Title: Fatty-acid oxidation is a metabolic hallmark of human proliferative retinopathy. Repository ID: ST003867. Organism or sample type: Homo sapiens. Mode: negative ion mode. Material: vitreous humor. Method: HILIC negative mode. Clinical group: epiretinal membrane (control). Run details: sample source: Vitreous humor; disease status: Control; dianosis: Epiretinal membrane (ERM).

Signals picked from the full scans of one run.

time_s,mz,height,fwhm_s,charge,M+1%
254,207.051,4.0e5,3,-,-
254,147.030,3.7e5,3,-,-
254,132.868,2.9e5,6,-,-
254,294.994,2.0e5,1,-,-
254,290.849,1.9e5,3,-,-
254,388.132,1.9e5,4,-,-
254,180.060,1.7e5,4,-,-
254,256.934,3.4e5,4,-,-
254,314.893,2.1e5,3,-,-
254,219.845,1.9e5,4,-,-
254,338.938,3.4e5,3,-,-
254,255.233,5.2e5,43,-,-
254,212.085,3.5e5,4,-,-
254,212.064,3.1e5,6,-,-
254,258.931,2.4e5,3,-,-
254,176.928,2.1e5,2,-,-
254,112.986,2.1e5,3,-,-
255,154.947,1.3e6,1,-,-
255,115.040,1.1e6,6,1,4
255,280.979,9.7e5,4,-,-
255,198.976,8.0e5,5,-,-
255,173.958,5.5e5,1,-,-
255,100.934,4.5e5,5,-,-
255,174.955,4.2e5,1,-,-
255,320.972,2.7e5,3,-,-
255,174.931,2.6e5,4,-,-
255,340.935,2.3e5,4,-,-
255,420.941,1.8e5,2,-,-
255,141.011,1.4e6,3,-,-
255,94.981,1.4e6,7,-,-
255,285.047,7.2e5,2,-,-
255,253.021,5.8e5,2,-,-
255,76.970,4.5e5,12,-,-
255,168.963,3.8e5,2,-,-
255,187.973,3.3e5,1,-,-
255,444.985,3.1e5,4,-,-
255,196.994,2.9e5,1,-,-
255,188.971,2.1e5,2,-,-
255,514.302,1.7e5,2,-,-
255,301.096,8.9e5,2,-,-
255,362.982,7.3e5,4,1,12
255,282.976,3.3e5,4,-,-
255,200.973,3.0e5,5,-,-
255,175.035,2.5e5,3,-,-
255,541.338,4.8e5,6,1,37
255,315.112,4.0e5,2,-,-
255,140.963,2.0e5,20,-,-
255,555.356,1.8e5,2,-,-
256,102.957,4.9e5,6,-,-
256,141.026,3.9e5,14,-,-
256,104.954,2.1e5,5,-,-
256,515.323,1.6e5,2,-,-
256,171.028,1.2e6,14,-,-
256,145.098,1.0e6,1,-,-
256,529.294,2.6e5,2,-,-
256,474.253,1.9e5,3,-,-
256,201.038,1.7e5,2,-,-
256,503.279,6.1e5,3,1,23
256,501.299,5.5e5,3,1,27
256,475.284,4.2e5,3,1,35
256,275.072,2.2e5,2,-,-
256,88.978,1.7e5,4,-,-
256,531.310,1.7e5,2,-,-
257,461.269,1.2e6,3,1,23
257,517.294,5.6e5,2,1,22
257,309.218,2.2e5,2,-,-
257,460.237,1.8e5,2,-,-
257,212.085,3.4e5,3,-,-
257,185.043,2.3e5,9,-,-
257,113.022,1.6e6,4,-,-
257,427.019,5.4e5,16,1,8
257,388.030,4.3e5,16,-,-
257,143.032,2.2e5,3,-,-
258,455.014,2.3e5,8,-,-
258,469.030,1.2e6,15,1,17
258,129.056,1.1e6,3,-,-
258,551.032,4.6e5,9,-,-
258,128.005,3.6e5,18,-,-
258,203.057,1.9e5,5,-,-
258,345.016,9.5e5,19,1,12
258,224.023,7.1e5,23,-,-
258,277.028,4.0e5,13,-,-
258,482.302,3.2e5,22,-,-
258,538.346,2.5e5,14,-,-
258,105.019,2.3e5,1,-,-
258,137.036,2.1e5,5,-,-
258,209.004,7.0e5,23,-,-
258,225.024,2.1e5,6,-,-
258,214.079,1.8e5,2,-,-
258,249.977,1.8e5,4,-,-
258,178.088,1.6e5,2,-,-
259,257.046,7.6e5,30,-,-
259,212.065,3.6e5,24,-,-
259,464.310,2.1e5,2,-,-
259,149.046,1.6e6,4,1,8
259,633.038,1.9e5,4,-,-
259,261.128,1.8e5,2,-,-
259,75.009,6.9e5,7,-,-
259,112.986,3.5e5,12,-,-
259,197.076,3.1e5,4,-,-
259,132.030,3.0e5,4,-,-
259,175.035,2.9e5,8,-,-
259,142.023,2.6e5,19,-,-
259,257.112,1.8e5,7,-,-
259,235.112,3.2e5,29,-,-
259,432.265,2.2e5,8,-,-
259,307.028,1.6e5,4,-,-
260,131.083,1.3e6,2,-,-
260,141.012,1.2e6,2,-,-
260,105.019,1.2e6,1,-,-
260,214.082,2.2e5,3,-,-
260,673.377,1.6e5,3,-,-
260,373.011,4.8e5,13,-,-
260,439.307,2.4e5,9,-,-
260,485.313,1.5e6,29,-,-
260,481.318,5.1e5,25,-,-
260,100.934,4.3e5,11,-,-
260,499.329,3.9e5,22,-,-
260,228.105,2.8e5,7,-,-
260,469.289,2.3e5,29,-,-
260,211.059,2.1e5,13,-,-
260,141.001,1.7e5,4,-,-
261,525.344,1.3e6,22,-,-
261,129.056,1.1e6,3,-,-
261,212.085,3.0e5,2,-,-
261,383.234,2.2e5,5,-,-
261,473.111,2.1e5,3,-,-
261,510.295,2.0e5,3,-,-
261,201.038,1.8e5,3,-,-
261,438.276,1.7e5,2,-,-
261,449.292,1.0e6,29,-,-
261,468.287,9.5e5,29,-,-
261,486.316,4.2e5,26,-,-
261,551.359,3.1e5,19,-,-
261,599.381,2.7e5,10,-,-
261,371.186,2.7e5,5,-,-
261,187.973,1.8e5,2,-,-
261,272.089,1.6e5,3,-,-
261,291.008,7.8e5,19,-,-
261,192.070,6.6e5,29,-,-
261,185.091,3.4e5,7,-,-
261,203.018,2.4e5,4,-,-
261,528.354,1.7e5,6,-,-
261,418.250,1.6e5,2,-,-
262,103.040,1.2e6,16,-,-
262,263.012,1.0e6,27,-,-
262,309.105,4.7e5,8,-,-
262,391.108,3.2e5,6,-,-
262,359.031,2.1e5,2,-,-
262,331.000,2.0e5,3,-,-
262,661.375,1.9e5,4,-,-
262,313.186,1.8e5,4,-,-
262,506.302,1.7e5,4,-,-
262,391.257,1.7e5,2,-,-
262,447.276,1.7e5,3,-,-
262,157.012,6.9e5,9,-,-
262,117.019,1.9e5,4,-,-
262,199.070,1.8e5,6,-,-
262,143.024,1.8e5,19,-,-
262,303.118,1.7e5,2,-,-
262,212.084,3.1e5,6,-,-
262,213.086,1.2e6,7,-,-
262,146.102,6.7e5,8,-,-
262,554.372,5.2e5,28,-,-
262,199.107,4.7e5,8,-,-
262,527.323,2.9e5,19,1,39
262,187.023,2.7e5,6,-,-
262,597.413,2.6e5,5,-,-
262,509.022,2.2e5,3,-,-
263,273.059,1.7e5,2,-,-
263,287.098,1.6e5,2,-,-
263,535.328,1.8e5,4,-,-
263,525.309,1.7e5,1,-,-
263,526.347,3.9e5,18,-,-
263,463.307,6.2e5,29,-,-
263,212.086,3.5e5,6,-,-
264,141.012,1.5e6,3,-,-
264,357.170,4.2e5,9,-,-
264,508.317,3.2e5,22,-,-
264,119.995,4.0e5,4,-,-
264,414.255,3.0e5,29,-,-
264,453.287,1.8e5,8,-,-
265,568.387,1.9e5,7,-,-
265,426.295,1.9e5,4,-,-
265,382.249,1.7e5,2,-,-
265,129.056,1.2e6,4,-,-
265,174.041,4.8e5,7,-,-
265,169.017,3.9e5,30,-,-
265,492.286,3.4e5,28,-,-
265,691.388,2.4e5,29,-,-
265,235.065,1.7e5,2,-,-
265,141.011,1.4e6,7,-,-
265,163.025,7.8e5,5,-,-
265,408.284,7.1e5,29,-,-
265,103.004,3.9e5,5,-,-
265,635.360,3.5e5,27,-,-
265,451.308,3.0e5,29,-,-
265,250.108,2.8e5,28,-,-
265,442.271,2.6e5,28,-,-
265,425.292,8.1e5,28,-,-
265,225.080,5.7e5,30,-,-
265,85.029,2.8e5,7,-,-
265,510.295,1.8e5,3,-,-
266,197.043,1.6e5,2,-,-
266,409.278,1.6e5,3,-,-
266,381.010,1.7e5,2,-,-
266,147.030,3.5e5,6,-,-
266,130.023,1.6e5,4,-,-
266,304.170,1.6e5,3,-,-
267,495.304,2.7e5,26,-,-
267,555.375,1.8e5,3,-,-
267,270.102,1.7e5,3,-,-
267,131.083,1.4e6,3,-,-
267,129.056,1.2e6,2,-,-
267,512.331,1.2e6,29,-,-
267,467.302,8.4e5,28,-,-
267,450.294,2.8e5,25,-,-
267,161.046,2.1e5,5,-,-
267,448.260,1.8e5,3,-,-
267,141.029,1.8e5,4,-,-
268,471.297,5.7e5,25,1,26
268,175.036,3.2e5,7,-,-
268,382.202,1.6e5,3,-,-
268,507.296,1.6e5,2,-,-
268,450.323,3.0e5,28,-,-
268,217.033,8.5e5,6,-,-
268,214.079,1.7e5,3,-,-
269,137.034,2.9e5,4,-,-
269,213.075,2.5e5,5,-,-
269,203.018,2.7e5,6,-,-
269,509.313,2.7e5,5,-,-
269,212.085,3.6e5,4,-,-
269,272.089,2.6e5,18,-,-
269,567.356,1.9e5,4,-,-
269,580.387,1.7e5,7,-,-
270,94.981,1.6e6,6,-,-
270,175.036,3.1e5,9,-,-
270,243.030,1.9e5,3,-,-
270,130.088,2.3e5,4,-,-
270,513.307,2.2e5,9,-,-
270,364.239,7.6e5,29,-,-
270,169.012,2.9e5,4,-,-
270,157.033,2.8e5,22,-,-
271,278.154,2.9e5,17,-,-
271,420.265,2.5e5,22,-,-
271,129.056,1.3e6,4,-,-
271,426.295,2.0e5,4,-,-
271,617.350,2.9e5,27,-,-
271,94.981,1.8e6,4,-,-
271,141.012,1.2e6,9,-,-
271,87.009,1.1e6,5,-,-
271,497.313,1.1e6,27,1,30
271,365.223,5.9e5,29,-,-
271,155.046,3.8e5,4,-,-
271,306.149,2.3e5,6,-,-
271,553.338,2.3e5,22,-,-
271,147.041,1.8e5,4,-,-
271,496.281,1.7e5,3,-,-
272,381.010,1.7e5,3,-,-
272,513.329,2.2e5,8,-,-
272,212.085,3.4e5,7,-,-
272,431.281,2.6e5,4,-,-
273,540.355,1.7e5,2,-,-
273,408.265,1.6e5,5,-,-
273,261.127,1.6e5,7,-,-
273,434.300,6.9e5,29,-,-
273,523.328,3.6e5,24,-,-
274,113.022,1.5e6,4,-,-
274,175.036,3.6e5,6,-,-
274,424.260,1.6e5,3,-,-
274,108.996,1.1e6,20,-,-
274,390.255,6.9e5,30,-,-
274,181.051,4.1e5,6,-,-
274,157.123,4.0e5,42,-,-
274,539.323,2.0e5,9,-,-
275,213.075,2.3e5,2,-,-
275,129.056,1.4e6,4,-,-
275,494.302,1.0e6,30,-,-
275,567.356,2.2e5,4,-,-
276,257.070,1.4e6,24,1,11
276,112.986,3.1e5,17,-,-
276,461.292,2.2e5,22,-,-
276,94.981,1.9e6,4,-,-
276,493.318,9.7e5,25,-,-
276,537.344,8.6e5,30,-,-
276,299.117,5.8e5,29,-,-
276,174.059,4.3e5,30,-,-
276,459.313,3.8e5,16,-,-
276,212.085,3.6e5,7,-,-
276,581.371,3.4e5,29,-,-
276,475.307,3.3e5,28,-,-
276,454.271,2.5e5,24,-,-
276,381.010,1.9e5,4,-,-
276,321.197,1.8e5,3,-,-
276,207.079,1.8e5,6,-,-
276,489.323,1.7e5,3,-,-
276,426.294,1.7e5,3,-,-
276,507.295,1.6e5,3,-,-
276,450.276,2.1e5,12,-,-
277,141.012,1.3e6,2,-,-
277,175.036,4.5e5,6,-,-
277,209.073,2.6e5,18,-,-
277,468.304,1.8e5,27,-,-
277,136.991,3.0e5,29,-,-
277,202.054,2.3e5,12,-,-
277,464.310,1.6e5,7,-,-
277,435.276,4.9e5,29,-,-
277,480.286,3.0e5,29,-,-
277,138.020,1.9e5,22,-,-
278,129.056,1.5e6,5,-,-
278,175.036,3.9e5,5,-,-
278,212.065,3.7e5,5,-,-
279,141.028,1.9e5,6,-,-
279,212.085,3.0e5,8,-,-
279,426.295,1.6e5,3,-,-
280,214.079,1.7e5,5,-,-
280,119.017,1.5e6,27,1,3
280,113.022,1.5e6,3,-,-
280,253.075,6.4e5,30,-,-
280,476.339,3.9e5,29,-,-
280,263.107,2.8e5,29,-,-
280,476.291,1.9e5,4,-,-
280,76.970,6.3e5,15,-,-
280,416.270,4.7e5,23,-,-
280,168.963,4.6e5,12,-,-
280,494.320,2.5e5,20,-,-
280,233.046,2.0e5,7,-,-
280,249.977,1.6e5,14,-,-
281,175.050,4.0e5,22,-,-
281,175.054,1.6e5,13,-,-
281,208.073,1.6e6,31,-,-
281,267.091,3.0e5,30,-,-
281,448.260,2.0e5,8,-,-
281,239.059,1.8e5,8,-,-
281,391.239,2.3e5,15,-,-
281,488.287,1.9e5,3,-,-
281,519.333,1.8e5,8,-,-
281,156.013,1.1e6,73,-,-
281,115.004,4.7e5,1,-,-
281,406.250,3.4e5,28,-,-
281,321.197,1.7e5,6,-,-
281,383.120,1.6e5,8,-,-
281,137.036,1.6e5,1,-,-
282,201.026,5.8e5,34,-,-
282,121.030,3.2e5,37,-,-
282,130.087,2.3e5,13,-,-
283,141.012,1.1e6,7,-,-
283,115.004,1.0e6,1,-,-
283,299.063,2.3e5,11,-,-
283,207.059,1.8e5,8,-,-
283,235.064,1.7e5,6,-,-
283,142.998,1.6e5,2,-,-
283,117.001,3.9e5,22,-,-
283,299.006,3.2e5,35,-,-
284,334.144,2.9e5,19,-,-
284,123.012,2.3e5,17,-,-
284,116.027,2.0e5,22,-,-
284,211.010,2.7e5,17,-,-
284,141.007,1.9e5,5,-,-
284,200.989,9.3e5,17,-,-
284,220.065,3.5e5,27,-,-
284,205.054,3.2e5,30,-,-
284,347.213,1.6e5,9,-,-
284,285.047,1.4e6,12,-,-
284,108.996,1.3e6,11,-,-
284,208.069,9.5e5,31,-,-
284,194.053,6.4e5,30,-,-
284,291.102,2.8e5,20,-,-
284,267.036,2.7e5,8,-,-
284,142.998,2.3e5,2,-,-
285,209.066,7.3e5,38,-,-
285,76.970,6.8e5,4,-,-
285,514.303,2.3e5,11,-,-
285,211.064,8.4e5,30,-,-
285,286.105,3.6e5,29,-,-
285,181.037,2.7e5,3,-,-
285,96.976,1.2e6,1,-,-
285,253.021,1.1e6,16,-,-
285,129.019,5.8e5,2,-,-
285,146.018,4.0e5,4,1,14
285,115.040,9.2e5,20,-,-
285,168.963,5.8e5,12,-,-
285,351.094,2.9e5,3,-,-
285,116.037,1.6e5,2,-,-
286,232.979,3.5e5,8,-,-
286,76.970,1.0e6,7,-,-
286,101.024,1.1e6,9,-,-
286,191.020,4.5e5,3,-,-
286,111.020,2.2e5,4,-,-
286,249.038,1.7e5,2,-,-
286,177.029,1.9e6,2,-,-
286,129.056,1.7e6,4,-,-
286,122.022,3.6e5,6,-,-
286,283.265,2.7e5,3,-,-
286,155.947,2.5e5,6,-,-
286,234.921,1.8e5,3,-,-
286,246.940,1.7e5,3,-,-
286,410.988,1.7e5,1,-,-
286,183.188,1.6e5,5,-,-
287,246.981,5.1e5,4,-,-
